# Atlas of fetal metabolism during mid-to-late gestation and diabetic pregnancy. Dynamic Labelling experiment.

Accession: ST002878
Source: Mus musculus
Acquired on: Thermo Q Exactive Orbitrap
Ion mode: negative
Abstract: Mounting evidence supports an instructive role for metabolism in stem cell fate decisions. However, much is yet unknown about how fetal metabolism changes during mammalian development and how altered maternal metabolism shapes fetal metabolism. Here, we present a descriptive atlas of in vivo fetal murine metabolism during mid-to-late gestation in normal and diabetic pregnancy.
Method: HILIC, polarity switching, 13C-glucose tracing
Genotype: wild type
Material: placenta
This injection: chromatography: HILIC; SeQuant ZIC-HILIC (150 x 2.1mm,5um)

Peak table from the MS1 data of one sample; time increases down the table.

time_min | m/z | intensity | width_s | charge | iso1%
10.80 | 130.997 | 1.0e5 | 26 | - | -
10.80 | 332.959 | 8.7e4 | 16 | - | -
10.80 | 450.947 | 8.2e4 | 23 | 1 | 18
10.80 | 310.978 | 7.8e4 | 16 | - | -
10.80 | 427.009 | 7.6e4 | 13 | - | -
10.80 | 169.010 | 5.8e4 | 16 | - | -
10.80 | 250.957 | 5.3e4 | 16 | - | -
10.80 | 424.088 | 4.5e4 | 16 | - | -
10.80 | 662.120 | 4.5e4 | 16 | - | -
10.80 | 189.123 | 4.2e4 | 16 | - | -
10.80 | 230.986 | 4.1e4 | 20 | - | -
10.80 | 228.974 | 3.7e4 | 16 | - | -
10.80 | 621.035 | 3.3e4 | 16 | - | -
10.80 | 310.965 | 3.1e4 | 16 | - | -
10.80 | 293.044 | 3.0e4 | 16 | - | -
10.80 | 340.946 | 2.8e4 | 13 | - | -
10.80 | 250.986 | 2.8e4 | 20 | - | -
10.80 | 394.952 | 2.8e4 | 16 | - | -
10.80 | 151.000 | 2.6e4 | 16 | - | -
10.80 | 216.018 | 2.5e4 | 16 | - | -
10.80 | 103.039 | 2.5e4 | 86 | - | -
10.80 | 232.987 | 2.0e4 | 16 | - | -
10.80 | 224.082 | 1.3e4 | 312 | - | -
10.80 | 136.039 | 1.3e4 | 20 | - | -
10.80 | 168.057 | 1.0e4 | 19 | - | -
10.85 | 402.009 | 5.3e4 | 16 | - | -
10.85 | 818.077 | 3.2e4 | 13 | - | -
10.85 | 527.969 | 2.2e4 | 96 | - | -
10.85 | 304.540 | 1.3e4 | 13 | - | -
10.85 | 83.012 | 1.1e4 | 90 | - | -
10.85 | 146.986 | 1.1e4 | 56 | - | -
10.91 | 301.530 | 1.8e5 | 16 | 2 | 19
10.91 | 610.088 | 1.8e5 | 16 | - | -
10.91 | 503.958 | 1.6e5 | 19 | - | -
10.91 | 648.032 | 1.4e5 | 19 | 1 | 20
10.91 | 607.078 | 1.4e5 | 19 | 1 | 24
10.91 | 525.939 | 6.4e4 | 19 | - | -
10.91 | 366.025 | 5.8e4 | 19 | - | -
10.91 | 724.027 | 5.3e4 | 16 | - | -
10.91 | 154.964 | 4.4e4 | 23 | - | -
10.91 | 746.009 | 3.7e4 | 19 | - | -
10.91 | 642.023 | 3.6e4 | 16 | - | -
10.91 | 632.070 | 3.3e4 | 13 | - | -
10.91 | 837.138 | 3.1e4 | 16 | - | -
10.91 | 220.504 | 2.9e4 | 13 | - | -
10.91 | 815.156 | 2.9e4 | 13 | - | -
10.91 | 629.061 | 2.7e4 | 13 | - | -
10.91 | 708.042 | 2.6e4 | 13 | - | -
10.91 | 354.060 | 2.5e4 | 13 | - | -
10.91 | 664.006 | 2.1e4 | 13 | - | -
10.91 | 601.935 | 2.1e4 | 16 | - | -
10.91 | 189.040 | 1.8e4 | 23 | - | -
10.91 | 300.902 | 1.3e4 | 93 | - | -
10.91 | 206.967 | 1.3e4 | 26 | - | -
10.91 | 82.028 | 1.2e4 | 33 | - | -
10.91 | 338.004 | 1.1e4 | 20 | - | -
10.96 | 131.081 | 1.6e5 | 23 | - | -
10.96 | 157.013 | 1.1e5 | 13 | - | -
10.96 | 166.974 | 4.8e4 | 33 | - | -
10.96 | 670.013 | 3.8e4 | 13 | - | -
10.96 | 324.918 | 2.4e4 | 13 | - | -
10.96 | 599.095 | 1.9e4 | 20 | - | -
11.02 | 263.040 | 2.2e5 | 17 | - | -
11.02 | 78.958 | 2.1e5 | 36 | - | -
11.02 | 264.951 | 1.9e5 | 33 | - | -
11.02 | 345.008 | 1.2e5 | 20 | - | -
11.02 | 341.998 | 1.1e5 | 23 | - | -
11.02 | 205.034 | 1.1e5 | 17 | - | -
11.02 | 245.029 | 7.8e4 | 20 | - | -
11.02 | 398.954 | 5.8e4 | 20 | - | -
11.02 | 201.039 | 5.2e4 | 17 | - | -
11.02 | 238.909 | 4.9e4 | 30 | - | -
11.02 | 260.892 | 4.6e4 | 30 | - | -
11.02 | 358.053 | 4.3e4 | 13 | - | -
11.02 | 366.990 | 3.7e4 | 17 | - | -
11.02 | 438.947 | 3.0e4 | 20 | - | -
11.02 | 376.943 | 2.8e4 | 23 | - | -
11.02 | 220.899 | 2.5e4 | 30 | - | -
11.02 | 382.952 | 2.0e4 | 16 | - | -
11.02 | 424.951 | 1.9e4 | 13 | - | -
11.02 | 241.011 | 1.8e4 | 17 | - | -
11.02 | 161.092 | 1.5e4 | 17 | - | -
11.02 | 114.935 | 1.5e4 | 253 | - | -
11.02 | 168.989 | 1.5e4 | 20 | - | -
11.02 | 199.133 | 1.0e4 | 66 | - | -
11.07 | 286.933 | 4.7e4 | 46 | - | -
11.07 | 480.929 | 2.8e4 | 20 | - | -
11.07 | 198.935 | 2.5e4 | 69 | - | -
11.07 | 363.980 | 2.5e4 | 20 | - | -
11.07 | 187.119 | 2.3e4 | 16 | - | -
11.07 | 236.921 | 2.2e4 | 53 | - | -
11.07 | 308.915 | 1.8e4 | 43 | - | -
11.13 | 308.057 | 7.0e4 | 170 | - | -
11.13 | 118.950 | 4.3e4 | 76 | - | -
11.13 | 158.943 | 3.7e4 | 76 | - | -
11.13 | 198.917 | 2.0e4 | 63 | - | -
11.13 | 167.943 | 1.5e4 | 63 | - | -
11.13 | 332.896 | 1.0e4 | 53 | - | -
11.13 | 298.876 | 9.6e3 | 13 | - | -
11.19 | 326.060 | 1.1e5 | 13 | - | -
